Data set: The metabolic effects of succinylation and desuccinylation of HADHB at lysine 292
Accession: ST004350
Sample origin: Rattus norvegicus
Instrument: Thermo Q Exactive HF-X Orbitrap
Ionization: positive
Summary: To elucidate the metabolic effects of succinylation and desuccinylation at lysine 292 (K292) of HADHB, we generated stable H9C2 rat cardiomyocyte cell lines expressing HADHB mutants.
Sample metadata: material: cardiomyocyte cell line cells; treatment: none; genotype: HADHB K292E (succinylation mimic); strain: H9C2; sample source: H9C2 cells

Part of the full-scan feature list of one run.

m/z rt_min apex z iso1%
345.2210 6.95 6.8e6 - -
621.4153 6.95 5.1e6 - -
163.0751 6.95 4.6e6 - -
392.2881 6.95 2.6e6 - -
313.2358 6.96 7.8e6 - -
272.2581 6.96 3.8e6 - -
121.0985 6.98 6.6e6 - -
132.0994 6.98 3.6e6 - -
133.0859 6.98 2.1e6 - -
313.3297 6.98 1.6e6 - -
94.8274 6.98 1.6e6 - -
239.1488 6.99 8.9e6 - -
512.4205 6.99 8.4e6 - -
357.2606 6.99 7.9e6 - -
99.0808 6.99 6.5e6 - -
99.0845 6.99 4.6e6 - -
327.2020 6.99 4.0e6 - -
110.3378 6.99 4.0e6 - -
664.6101 6.99 3.6e6 - -
470.3664 6.99 3.3e6 - -
94.8245 6.99 2.9e6 - -
121.3486 6.99 2.9e6 - -
121.3443 6.99 2.6e6 - -
105.8307 6.99 2.4e6 - -
105.8342 6.99 1.7e6 - -
512.4160 7.00 7.4e6 - -
110.3420 7.00 2.9e6 - -
99.3319 7.00 1.9e6 - -
424.3619 7.01 8.7e6 1 37
406.3695 7.01 2.4e6 - -
770.5720 7.03 3.2e6 - -
778.5693 7.03 3.1e6 - -
468.3089 7.03 3.0e6 - -
749.5322 7.03 2.8e6 - -
81.3961 7.03 1.7e6 - -
510.3540 7.04 9.9e6 - -
719.5847 7.04 7.1e6 - -
418.2643 7.04 4.9e6 - -
725.5375 7.04 3.5e6 - -
84.2837 7.04 1.8e6 - -
341.2693 7.04 1.6e6 - -
87.3982 7.04 1.6e6 - -
78.1735 7.04 1.5e6 - -
89.0714 7.04 1.3e6 - -
149.0232 7.05 9.8e6 - -
720.5423 7.05 9.1e6 - -
774.6011 7.05 7.2e6 1 52
768.5907 7.05 6.4e6 - -
745.6036 7.05 4.5e6 - -
701.5621 7.05 4.0e6 - -
832.5788 7.05 2.9e6 - -
755.5370 7.05 2.8e6 - -
781.5614 7.05 2.4e6 - -
548.3709 7.05 2.1e6 - -
301.1409 7.05 1.9e6 - -
414.3590 7.05 1.6e6 - -
427.3621 7.05 1.5e6 - -
190.1414 7.05 1.4e6 - -
84.2868 7.05 1.3e6 - -
81.6172 7.05 1.3e6 - -
730.5332 7.06 6.1e6 - -
794.6077 7.06 5.9e6 1 63
766.5727 7.06 4.6e6 1 53
837.6172 7.06 2.8e6 - -
793.5911 7.06 2.6e6 - -
781.5487 7.06 2.6e6 - -
738.5412 7.06 1.9e6 - -
84.6190 7.06 1.9e6 - -
407.3865 7.06 1.7e6 - -
804.5510 7.06 1.5e6 - -
321.3156 7.06 1.4e6 - -
280.2487 7.08 8.5e6 1 16
789.6120 7.08 3.9e6 - -
844.6756 7.08 3.2e6 1 61
835.6035 7.08 3.0e6 - -
102.0916 7.08 2.9e6 - -
690.5461 7.08 2.9e6 - -
731.5457 7.08 2.1e6 - -
670.5445 7.08 2.0e6 - -
728.5178 7.08 1.7e6 - -
260.2378 7.08 1.4e6 - -
798.6066 7.08 1.3e6 - -
85.0766 7.08 1.2e6 - -
326.3775 7.08 1.2e6 - -
190.1506 7.08 1.2e6 - -
675.6731 7.09 3.4e6 - -
284.2950 7.09 2.2e6 - -
370.3689 7.09 1.3e6 - -
390.3361 7.09 1.2e6 - -
78.5028 7.09 9.5e5 - -
111.0205 7.09 8.9e5 - -
508.3757 7.10 2.9e6 - -
128.1434 7.10 1.5e6 - -
452.3136 7.10 1.3e6 - -
199.0015 7.10 1.3e6 - -
122.0967 7.10 1.1e6 - -
356.3164 7.10 8.5e5 - -
850.6090 7.11 2.0e6 - -
846.6546 7.11 1.4e6 - -
806.5767 7.13 7.2e6 1 47
342.3369 7.13 5.7e6 1 21
359.2368 7.13 1.2e6 - -
790.5639 7.13 7.5e5 - -
105.1107 7.14 7.6e6 - -
764.5569 7.14 1.9e6 - -
796.5996 7.14 1.1e6 - -
695.4300 7.15 3.0e6 1 39
368.3532 7.15 2.0e6 - -
854.5772 7.15 2.0e6 - -
739.4581 7.15 1.6e6 - -
960.7507 7.15 1.1e6 1 70
635.4324 7.16 9.7e6 1 41
651.4109 7.16 5.3e6 1 38
680.4653 7.16 2.0e6 - -
340.3207 7.16 1.7e6 - -
607.3814 7.18 7.1e6 1 30
124.0869 7.18 5.9e6 - -
722.5069 7.18 5.3e6 - -
563.3529 7.18 4.8e6 1 27
766.5240 7.18 3.6e6 1 67
288.1741 7.18 2.3e6 - -
482.3243 7.18 1.7e6 - -
992.7454 7.18 1.6e6 1 43
789.6128 7.18 1.3e6 - -
417.3779 7.18 1.3e6 - -
147.1207 7.18 9.3e5 - -
146.6093 7.18 8.1e5 - -
110.0715 7.18 6.9e5 - -
678.4790 7.19 6.7e6 - -
634.4547 7.19 6.4e6 - -
322.2954 7.19 6.2e6 - -
454.3755 7.19 6.1e6 1 24
366.3196 7.19 5.1e6 1 21
948.7178 7.19 4.8e6 1 50
503.3529 7.19 4.6e6 1 26
305.2677 7.19 4.4e6 1 19
327.2498 7.19 3.7e6 - -
410.3465 7.19 3.6e6 1 24
349.2952 7.19 2.0e6 - -
371.2776 7.19 2.0e6 - -
316.2299 7.19 1.9e6 1 28
459.3280 7.19 1.7e6 1 32
415.3036 7.19 1.3e6 - -
104.1154 7.19 8.1e5 - -
343.2237 7.19 7.2e5 - -
546.3976 7.20 3.7e6 - -
524.3694 7.20 3.5e6 - -
595.3811 7.20 1.4e6 - -
953.6763 7.20 1.1e6 - -
639.4071 7.20 1.1e6 - -
655.3821 7.20 8.5e5 - -
551.3466 7.20 8.4e5 - -
727.4635 7.20 6.8e5 - -
86.0970 7.21 5.2e6 1 5
590.4296 7.21 3.0e6 - -
502.3725 7.21 1.3e6 - -
337.3163 7.21 8.2e5 - -
485.2886 7.23 5.1e6 1 29
502.3184 7.23 3.9e6 1 31
530.3487 7.23 2.3e6 - -
588.3869 7.23 2.3e6 1 41
523.2452 7.23 2.0e6 - -
888.6415 7.23 1.0e6 - -
79.9902 7.23 8.4e5 - -
904.6990 7.24 2.2e6 1 58
887.6495 7.24 1.5e6 - -
129.1387 7.24 1.2e6 - -
794.6122 7.24 1.0e6 - -
336.3113 7.25 3.5e6 - -
284.2959 7.28 1.2e6 - -
766.5702 7.28 7.6e5 - -
701.5635 7.29 1.4e6 - -
759.5777 7.30 4.7e6 - -
864.6276 7.32 2.5e6 1 57
908.6543 7.32 1.2e6 1 77
358.3684 7.32 1.2e6 - -
373.2514 7.32 8.9e5 - -
748.5906 7.32 8.9e5 - -
820.6010 7.33 5.0e6 1 48
781.5342 7.33 2.2e6 - -
797.5065 7.33 1.9e6 - -
825.5560 7.33 1.2e6 1 35
841.5328 7.33 8.4e5 1 60
794.6001 7.33 7.9e5 - -
776.5671 7.34 9.3e6 1 49
737.4980 7.34 4.1e6 1 40
753.4807 7.34 2.8e6 - -
693.4752 7.35 7.0e6 1 34
709.4489 7.35 4.5e6 1 46
482.3239 7.35 1.6e6 1 31
76.5006 7.35 8.0e5 - -
649.4519 7.37 9.6e6 1 32
665.4205 7.37 6.0e6 1 38
428.3737 7.37 1.2e6 - -
672.5265 7.37 9.0e5 - -
124.0869 7.38 5.3e6 - -
628.5018 7.38 9.5e5 - -
621.3983 7.39 6.9e6 1 32
577.3740 7.40 7.4e6 1 32
380.3367 7.40 2.5e6 1 21
